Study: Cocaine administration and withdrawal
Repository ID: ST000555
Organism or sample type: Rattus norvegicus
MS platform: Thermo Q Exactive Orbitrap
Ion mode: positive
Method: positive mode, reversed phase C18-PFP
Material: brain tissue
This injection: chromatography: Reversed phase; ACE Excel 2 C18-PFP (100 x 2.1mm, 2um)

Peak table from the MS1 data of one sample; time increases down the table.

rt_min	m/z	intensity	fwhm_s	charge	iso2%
0.55	436.7	2.9e4	3	-	-
0.55	203.0	2.9e4	5	-	-
0.55	493.0	2.8e4	4	-	-
0.55	501.9	2.8e4	5	-	-
0.55	302.9	2.7e4	3	-	-
0.55	112.3	2.7e4	4	-	-
0.55	645.7	2.6e4	5	-	-
0.55	433.1	2.5e4	3	-	-
0.55	489.3	2.5e4	2	-	-
0.55	672.9	2.5e4	2	-	-
0.56	305.7	5.1e4	4	-	-
0.56	416.6	5.0e4	3	-	-
0.56	249.8	4.2e4	3	-	-
0.56	586.6	3.9e4	5	-	-
0.56	252.4	3.7e4	3	-	-
0.56	262.1	3.2e4	4	-	-
0.56	272.9	3.1e4	4	-	-
0.56	560.2	3.1e4	4	-	-
0.56	708.5	3.0e4	2	1	-
0.56	431.0	3.0e4	2	-	-
0.56	306.6	2.9e4	4	-	-
0.56	629.1	2.9e4	2	-	-
0.56	542.9	2.9e4	4	-	-
0.56	428.5	2.8e4	4	-	-
0.56	550.9	2.6e4	7	-	-
0.56	458.5	2.4e4	3	-	-
0.57	265.2	1.1e5	3	1	11
0.57	120.1	1.1e5	4	-	-
0.57	192.9	1.1e5	4	-	-
0.57	161.0	8.7e4	3	-	-
0.57	304.6	8.1e4	4	-	-
0.57	260.9	6.5e4	3	-	-
0.57	206.0	6.2e4	3	-	-
0.57	236.9	6.0e4	3	-	-
0.57	430.0	5.5e4	2	-	-
0.57	262.8	4.6e4	4	-	-
0.57	346.5	4.0e4	2	-	-
0.57	486.7	3.8e4	3	-	-
0.57	557.8	3.8e4	3	-	-
0.57	444.4	3.4e4	3	-	-
0.57	771.6	3.4e4	2	-	-
0.57	558.7	3.2e4	6	-	-
0.57	288.7	2.9e4	2	-	-
0.57	439.9	2.8e4	2	-	-
0.57	729.1	2.8e4	3	-	-
0.57	477.6	2.6e4	2	-	-
0.57	432.1	2.6e4	3	-	-
0.57	427.9	2.6e4	6	-	-
0.57	702.9	2.5e4	3	-	-
0.58	251.1	1.1e5	4	-	-
0.58	400.4	7.0e4	3	-	-
0.58	402.4	5.9e4	5	-	-
0.58	160.1	5.7e4	4	-	-
0.58	174.0	5.0e4	4	-	-
0.58	217.0	4.7e4	4	-	-
0.58	348.5	4.2e4	2	-	-
0.58	437.5	3.4e4	3	-	-
0.58	557.3	3.0e4	6	-	-
0.58	287.9	3.0e4	3	-	-
0.58	142.4	2.8e4	4	-	-
0.58	586.0	2.8e4	4	-	-
0.58	468.2	2.6e4	4	-	-
0.58	641.0	2.6e4	3	-	-
0.58	300.9	3.0e4	3	-	-
0.59	627.8	2.5e4	4	-	-
0.60	592.5	3.5e4	7	-	-
0.60	472.8	3.2e4	3	-	-
0.60	692.4	3.2e4	2	-	-
0.60	298.3	2.7e4	3	-	-
0.60	794.4	2.9e4	4	-	-
0.61	80.2	1.0e5	4	-	-
0.61	598.7	5.4e4	2	-	-
0.61	503.7	4.7e4	3	-	-
0.61	665.6	3.8e4	4	-	-
0.61	998.2	3.4e4	5	-	-
0.61	912.6	3.3e4	2	-	-
0.62	594.7	1.0e5	2	-	-
0.62	99.1	9.5e4	4	-	-
0.62	662.7	8.0e4	3	1	-
0.62	85.1	7.8e4	4	-	-
0.62	580.6	5.5e4	4	-	-
0.62	512.7	5.2e4	2	-	-
0.62	596.8	5.0e4	4	-	-
0.62	682.6	4.7e4	2	-	-
0.62	671.7	3.9e4	5	-	-
0.62	800.5	3.7e4	5	-	-
0.62	694.6	3.7e4	2	-	-
0.62	360.9	3.5e4	4	-	-
0.62	949.5	3.1e4	2	-	-
0.62	752.2	3.0e4	4	-	-
0.62	378.9	2.9e4	2	-	-
0.62	892.4	2.6e4	3	-	-
0.62	394.8	8.5e4	3	-	-
0.62	798.5	8.0e4	3	-	-
0.62	310.9	6.9e4	3	-	-
0.62	678.7	6.1e4	4	-	-
0.62	596.5	5.9e4	4	-	-
0.62	746.5	5.3e4	3	-	-
0.62	766.7	5.0e4	2	-	-
0.62	374.8	5.0e4	3	-	-
